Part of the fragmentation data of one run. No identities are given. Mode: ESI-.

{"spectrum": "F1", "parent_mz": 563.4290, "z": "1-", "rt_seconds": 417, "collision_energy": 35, "peaks": [[517.461,100.00],[563.429,57.47],[139.076,20.42],[158.975,20.18],[100.933,18.48],[167.070,14.20],[505.657,11.04],[193.182,10.89],[231.065,10.75],[183.138,10.46],[227.880,9.86],[257.842,9.72]]}

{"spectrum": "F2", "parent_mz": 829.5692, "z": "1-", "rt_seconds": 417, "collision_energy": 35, "peaks": [[112.985,100.00],[402.081,65.28],[300.018,54.44],[586.551,50.15],[165.874,49.41],[350.147,48.46],[567.212,46.29],[145.865,43.70],[105.103,30.79],[105.860,29.98]]}

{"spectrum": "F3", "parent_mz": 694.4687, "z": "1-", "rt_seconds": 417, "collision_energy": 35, "peaks": [[158.974,100.00],[115.920,99.51],[100.933,90.04],[382.739,15.98],[445.120,15.88],[345.977,15.01],[358.875,14.49],[91.003,13.92],[236.964,13.62],[138.070,13.55]]}

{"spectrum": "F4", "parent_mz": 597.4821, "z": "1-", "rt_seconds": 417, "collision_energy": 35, "peaks": [[552.496,100.00],[123.079,35.74],[245.088,35.01],[320.366,32.28],[344.665,30.35],[226.956,29.27]]}

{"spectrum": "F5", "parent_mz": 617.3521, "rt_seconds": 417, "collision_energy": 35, "peaks": [[481.297,100.00],[571.347,75.05],[480.296,24.27],[555.317,10.08],[463.288,9.56],[375.237,8.19],[570.340,6.30],[208.975,6.29],[269.810,6.07],[337.832,5.63],[330.919,5.45],[270.965,5.27]]}

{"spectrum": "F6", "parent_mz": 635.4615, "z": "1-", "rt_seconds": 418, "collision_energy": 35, "peaks": [[212.048,100.00],[327.106,99.85],[370.815,99.85],[226.745,99.17],[136.015,93.12],[521.583,92.48],[109.092,92.43],[135.925,80.66]]}

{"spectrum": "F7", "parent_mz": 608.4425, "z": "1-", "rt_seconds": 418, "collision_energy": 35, "peaks": [[283.951,100.00],[75.912,95.85],[123.885,93.26],[601.485,91.94],[118.991,86.13]]}

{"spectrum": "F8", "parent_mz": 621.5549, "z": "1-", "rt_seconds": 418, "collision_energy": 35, "peaks": [[575.468,100.00],[229.807,29.44],[114.957,27.08],[271.207,24.72],[274.759,23.27]]}

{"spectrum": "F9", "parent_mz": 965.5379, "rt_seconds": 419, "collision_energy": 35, "peaks": [[873.618,100.00],[825.699,99.76],[875.867,99.12],[358.885,98.88],[363.913,91.55],[277.789,91.41],[389.748,84.81],[208.979,77.64],[226.049,76.81],[211.175,73.05],[156.846,64.45],[112.985,63.43],[123.065,62.35]]}

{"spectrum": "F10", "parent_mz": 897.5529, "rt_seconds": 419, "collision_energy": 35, "peaks": [[719.372,100.00],[112.985,74.41],[527.604,66.89],[528.176,63.23],[826.906,59.96],[439.982,59.23],[186.883,55.08],[440.901,55.03],[505.972,53.71],[152.863,52.05],[471.231,51.71],[549.602,51.46],[490.503,47.39],[116.023,37.67],[119.950,35.74],[94.038,35.33],[102.884,28.52]]}

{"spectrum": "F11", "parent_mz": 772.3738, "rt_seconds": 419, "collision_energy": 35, "peaks": [[594.380,100.00],[462.284,63.13],[726.477,56.15],[158.974,30.05],[100.933,26.64],[115.920,12.85],[289.097,5.99],[288.805,5.20],[123.153,5.03]]}

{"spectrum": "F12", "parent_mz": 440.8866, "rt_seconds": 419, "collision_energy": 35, "peaks": [[174.955,100.00],[304.912,80.57],[146.960,34.35],[382.910,18.82],[319.023,16.82],[243.986,16.70],[67.083,16.22],[234.295,15.61],[343.319,14.97],[92.878,13.98]]}

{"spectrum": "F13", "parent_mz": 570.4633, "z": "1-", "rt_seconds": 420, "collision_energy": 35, "peaks": [[392.235,100.00],[524.331,80.81],[391.232,51.27],[480.298,27.98],[412.268,21.40],[564.257,19.45],[435.671,18.82],[183.155,18.07],[270.257,17.52],[181.832,16.88],[222.033,16.39]]}

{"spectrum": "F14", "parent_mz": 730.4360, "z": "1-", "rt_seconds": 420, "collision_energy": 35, "peaks": [[686.431,100.00],[158.975,62.21],[100.933,54.98],[554.336,46.63],[596.381,30.30],[463.289,28.12],[553.339,20.78],[464.286,19.65],[383.788,15.14],[388.010,14.92],[376.997,14.78],[203.976,14.43],[261.231,14.42],[289.799,13.84],[115.920,11.50],[164.008,11.46],[126.064,11.43],[100.949,8.94],[94.890,8.74],[96.010,8.56],[108.893,8.46]]}

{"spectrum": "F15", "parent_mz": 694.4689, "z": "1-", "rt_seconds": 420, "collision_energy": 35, "peaks": [[100.933,100.00],[158.974,85.50],[115.920,68.51],[281.819,18.77],[486.224,16.67],[583.102,15.50],[277.095,14.87],[206.918,14.83],[242.929,14.66],[347.065,14.45],[103.075,13.75],[147.889,13.44]]}

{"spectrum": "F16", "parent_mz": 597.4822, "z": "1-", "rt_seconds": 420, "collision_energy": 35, "peaks": [[552.498,100.00],[310.274,32.98],[198.963,29.15],[341.264,27.32],[391.477,27.29],[282.803,27.12],[264.931,25.95],[112.985,24.61],[283.081,23.86]]}

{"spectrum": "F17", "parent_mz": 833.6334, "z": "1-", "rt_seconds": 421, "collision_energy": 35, "peaks": [[787.628,100.00],[530.468,27.12],[548.477,23.57],[578.487,14.92],[168.113,8.73],[787.444,7.12],[787.706,5.82],[130.086,5.36],[186.123,5.36],[123.102,3.83],[692.911,3.59],[438.258,3.58],[191.221,3.12],[112.985,3.07],[131.168,2.81],[134.944,2.80],[169.141,2.78],[134.908,2.75],[131.824,2.70],[109.939,2.58],[104.088,2.37],[112.884,2.32],[128.828,2.28],[112.097,2.06]]}

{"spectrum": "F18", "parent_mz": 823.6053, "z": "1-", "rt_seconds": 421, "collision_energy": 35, "peaks": [[787.628,100.00],[548.476,52.54],[530.467,37.16],[777.531,16.81],[578.489,14.34],[130.086,13.55],[517.017,13.12],[336.762,12.21],[324.375,12.02],[93.856,7.91],[98.867,6.31],[89.038,5.63],[94.103,5.42]]}

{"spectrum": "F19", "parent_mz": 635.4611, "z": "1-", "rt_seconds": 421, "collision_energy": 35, "peaks": [[426.187,100.00],[292.705,92.53],[287.953,91.55],[116.887,85.40],[117.870,80.96],[539.770,80.47],[86.118,79.83]]}

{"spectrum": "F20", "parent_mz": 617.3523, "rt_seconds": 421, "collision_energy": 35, "peaks": [[481.297,100.00],[571.347,69.53],[480.296,23.57],[463.285,15.48],[376.240,12.78],[521.752,6.79],[372.172,6.00]]}

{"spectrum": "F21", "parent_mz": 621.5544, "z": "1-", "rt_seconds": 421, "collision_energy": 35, "peaks": [[325.279,100.00],[386.057,92.04],[460.989,86.43],[121.944,84.23],[110.962,83.30],[102.981,79.83],[103.004,78.17]]}

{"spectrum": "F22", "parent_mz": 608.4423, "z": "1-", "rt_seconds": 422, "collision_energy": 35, "peaks": [[608.443,100.00],[562.490,32.93],[436.208,11.12],[136.921,10.92],[346.252,10.89],[142.064,10.71]]}

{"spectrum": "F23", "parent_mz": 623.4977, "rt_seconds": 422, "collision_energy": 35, "peaks": [[577.465,100.00],[410.270,85.38],[559.270,83.04],[331.329,82.32],[307.044,79.57],[275.185,74.90],[484.338,73.58],[355.655,72.62],[447.491,72.50],[531.208,71.12],[447.537,68.00]]}

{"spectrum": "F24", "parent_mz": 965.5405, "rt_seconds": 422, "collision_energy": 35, "peaks": [[875.934,100.00],[688.964,97.51],[671.474,95.90],[847.179,95.65],[808.773,94.09],[898.675,92.53],[342.177,90.97],[280.284,83.06],[285.332,80.62],[315.007,75.54],[165.864,74.41]]}

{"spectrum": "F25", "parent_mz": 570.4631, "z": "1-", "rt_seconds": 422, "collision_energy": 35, "peaks": [[392.234,100.00],[524.331,76.42],[391.233,69.09],[167.917,15.98],[151.072,15.97],[452.188,15.54],[73.023,15.34],[237.166,13.78]]}

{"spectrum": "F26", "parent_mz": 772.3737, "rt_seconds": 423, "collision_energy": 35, "peaks": [[594.380,100.00],[462.284,71.19],[726.477,57.62],[158.974,29.86],[100.933,29.00],[115.920,20.62],[375.238,18.33],[612.395,11.10],[669.239,7.60],[539.484,7.10],[403.021,6.87],[178.142,6.70],[280.892,6.46],[130.066,5.84],[101.118,5.11],[127.069,5.09],[116.102,4.57]]}

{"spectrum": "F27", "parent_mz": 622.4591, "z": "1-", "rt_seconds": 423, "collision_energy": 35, "peaks": [[622.459,100.00],[576.461,25.95],[602.673,9.34],[328.825,7.85]]}

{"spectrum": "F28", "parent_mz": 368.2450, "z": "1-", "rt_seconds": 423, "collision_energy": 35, "peaks": [[324.092,100.00],[296.096,74.25],[224.075,66.99],[268.066,32.11],[124.889,26.72],[341.022,24.38],[112.999,24.24],[86.914,24.08],[150.037,23.26],[314.312,22.20],[194.187,21.19]]}

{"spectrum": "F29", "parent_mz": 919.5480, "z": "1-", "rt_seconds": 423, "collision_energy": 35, "peaks": [[851.561,100.00],[741.603,29.96],[297.277,27.95],[241.011,21.48],[309.365,11.54],[225.925,11.07],[289.685,10.73],[177.988,9.74],[115.920,7.98],[119.858,7.41],[98.050,7.15]]}

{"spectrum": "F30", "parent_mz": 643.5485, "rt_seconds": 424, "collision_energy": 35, "peaks": [[507.318,100.00],[597.368,79.69],[465.272,71.29],[464.276,31.52],[516.717,26.71],[98.009,25.93],[634.776,25.85]]}

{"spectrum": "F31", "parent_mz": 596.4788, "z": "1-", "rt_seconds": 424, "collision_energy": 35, "peaks": [[384.298,100.00],[548.244,95.36],[247.828,88.33],[274.886,85.94],[260.707,83.84],[401.306,83.45],[358.993,78.17],[506.977,74.46],[475.045,74.37],[246.137,73.05],[104.853,72.27]]}

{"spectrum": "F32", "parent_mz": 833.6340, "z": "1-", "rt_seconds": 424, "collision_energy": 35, "peaks": [[787.628,100.00],[548.477,34.03],[530.467,26.88],[787.447,17.37],[578.489,14.48],[500.868,7.44],[168.113,6.73],[425.274,6.38],[655.546,6.30],[219.200,6.02],[573.473,5.96],[278.821,5.76],[199.179,5.64],[320.058,5.60],[461.711,5.58],[134.166,4.45],[129.996,4.30],[130.996,4.18],[122.839,3.80]]}

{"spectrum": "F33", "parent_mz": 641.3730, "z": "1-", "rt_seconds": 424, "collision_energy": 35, "peaks": [[597.369,100.00],[507.319,81.01],[465.270,41.06],[333.874,28.47],[301.848,25.17],[596.874,22.96],[187.869,21.77],[87.035,21.30]]}

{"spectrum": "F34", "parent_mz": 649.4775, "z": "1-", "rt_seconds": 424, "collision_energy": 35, "peaks": [[603.490,100.00],[298.926,32.30],[466.019,30.76],[488.865,28.61],[491.978,25.98],[299.879,25.34],[435.147,24.46]]}

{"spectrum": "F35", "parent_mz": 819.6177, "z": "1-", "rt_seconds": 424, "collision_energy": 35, "peaks": [[773.612,100.00],[548.477,19.75],[530.467,17.65],[544.481,15.16],[578.486,12.61],[562.492,11.71],[168.113,7.24],[411.257,6.60],[592.501,4.68],[599.973,4.59],[286.980,4.05],[116.071,4.05],[162.103,4.02],[186.124,3.87],[675.360,3.71],[190.990,3.68],[136.929,3.15],[118.058,2.64]]}

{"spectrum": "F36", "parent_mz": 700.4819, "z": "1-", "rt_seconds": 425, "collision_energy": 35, "peaks": [[112.986,100.00],[654.441,27.86],[522.344,25.85],[700.485,23.28],[480.298,12.27],[462.287,10.78],[444.158,10.24],[372.329,9.83],[531.094,9.68],[348.680,9.58],[480.136,9.38],[342.098,8.81],[465.253,8.80],[222.970,8.61],[471.511,8.12],[297.859,8.09],[263.053,8.06],[160.082,7.66]]}

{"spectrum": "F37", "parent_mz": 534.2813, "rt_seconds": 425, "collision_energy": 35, "peaks": [[519.873,100.00],[150.063,92.58],[326.234,89.31],[222.054,84.72]]}

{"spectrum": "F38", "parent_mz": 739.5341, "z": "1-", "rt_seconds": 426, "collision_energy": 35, "peaks": [[293.174,100.00],[221.153,79.44],[236.105,64.45],[556.066,43.41],[492.653,42.94],[457.778,38.53],[339.189,38.43],[365.329,35.86],[144.091,32.62],[162.195,28.44],[152.116,28.22],[125.048,27.66],[93.004,18.58]]}

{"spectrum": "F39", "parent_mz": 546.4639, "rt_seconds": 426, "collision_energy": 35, "peaks": [[500.305,100.00],[439.494,63.13],[482.293,57.86],[335.880,56.88],[365.249,53.47],[125.856,51.56],[147.137,50.63],[249.061,49.34],[75.012,44.07]]}

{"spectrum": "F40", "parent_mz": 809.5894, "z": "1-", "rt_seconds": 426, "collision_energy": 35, "peaks": [[773.611,100.00],[809.590,76.27],[544.483,50.68],[562.491,46.07],[631.516,26.76],[763.621,24.72],[409.008,23.06],[375.165,21.78],[631.314,19.89],[341.783,18.99],[271.276,18.40],[249.118,17.63],[195.937,16.74],[135.913,15.17],[126.057,14.45],[107.972,12.32],[102.960,10.65]]}

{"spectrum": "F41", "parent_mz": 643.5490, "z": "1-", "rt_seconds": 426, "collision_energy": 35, "peaks": [[597.368,100.00],[465.271,87.45],[507.319,84.47],[464.274,36.67],[506.322,19.59],[211.093,19.19],[472.901,18.15],[235.007,17.48],[455.531,17.19],[561.983,16.71],[114.874,15.78],[160.820,14.38]]}

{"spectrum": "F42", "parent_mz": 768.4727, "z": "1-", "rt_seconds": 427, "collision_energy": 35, "peaks": [[112.985,100.00],[180.972,23.07],[395.701,9.63],[226.151,8.65],[105.083,7.46],[89.887,4.27]]}

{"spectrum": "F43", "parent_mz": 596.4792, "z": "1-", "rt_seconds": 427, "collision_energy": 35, "peaks": [[555.177,100.00],[144.121,98.10],[580.317,97.17],[149.024,95.75],[174.980,92.63],[77.885,91.70],[225.050,90.38],[79.888,83.06]]}

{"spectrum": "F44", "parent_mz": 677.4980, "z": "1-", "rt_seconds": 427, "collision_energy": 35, "peaks": [[677.500,100.00],[565.676,4.98],[487.908,4.67],[89.024,4.64],[122.959,4.33],[617.305,4.28]]}

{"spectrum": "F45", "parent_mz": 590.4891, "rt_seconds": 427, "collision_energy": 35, "peaks": [[168.102,100.00],[79.115,79.70],[105.080,79.63],[183.824,76.27],[106.907,75.54]]}

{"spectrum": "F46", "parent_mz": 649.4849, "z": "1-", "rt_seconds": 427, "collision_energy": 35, "peaks": [[603.491,100.00],[437.512,29.69],[134.096,29.61],[133.124,29.54],[149.833,29.35],[146.129,29.20],[154.128,27.59]]}

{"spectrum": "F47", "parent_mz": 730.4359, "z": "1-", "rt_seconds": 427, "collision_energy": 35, "peaks": [[686.430,100.00],[554.334,53.52],[596.383,45.04],[462.284,35.99],[464.286,27.49],[703.749,10.57],[553.337,10.33],[514.237,10.30],[444.233,10.22],[326.721,9.79],[563.868,9.72],[312.819,9.42],[207.820,8.37],[125.163,6.26],[91.900,4.44]]}

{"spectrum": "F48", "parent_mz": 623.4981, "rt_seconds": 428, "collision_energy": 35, "peaks": [[437.038,100.00],[593.080,93.85],[109.869,88.73],[216.781,88.29],[301.848,79.24],[386.044,75.17]]}

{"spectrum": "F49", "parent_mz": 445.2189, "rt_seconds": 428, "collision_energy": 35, "peaks": [[112.985,100.00],[68.995,34.45],[104.953,10.59],[101.068,5.29],[268.913,4.40],[294.312,4.36],[249.985,4.14],[317.738,4.02],[117.003,3.83]]}

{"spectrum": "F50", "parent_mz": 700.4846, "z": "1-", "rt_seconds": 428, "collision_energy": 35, "peaks": [[112.986,100.00],[522.344,3.56],[700.483,3.27],[654.444,3.17]]}

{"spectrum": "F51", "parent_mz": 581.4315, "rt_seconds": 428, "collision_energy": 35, "peaks": [[581.432,100.00],[535.469,14.69],[501.236,11.66],[274.170,11.07],[121.093,10.53]]}

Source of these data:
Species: Homo sapiens
Acquired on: Obitrap ID-X Tribrid
Study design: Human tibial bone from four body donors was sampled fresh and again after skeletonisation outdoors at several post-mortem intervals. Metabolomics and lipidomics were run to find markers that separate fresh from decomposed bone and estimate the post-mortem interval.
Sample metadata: time: 834 days post-mortem; material: tibial bone; method: HILIC, negative ESI, metabolomics; decomposition stage: Skeletonised; clinical group: deceased body donor
Dataset: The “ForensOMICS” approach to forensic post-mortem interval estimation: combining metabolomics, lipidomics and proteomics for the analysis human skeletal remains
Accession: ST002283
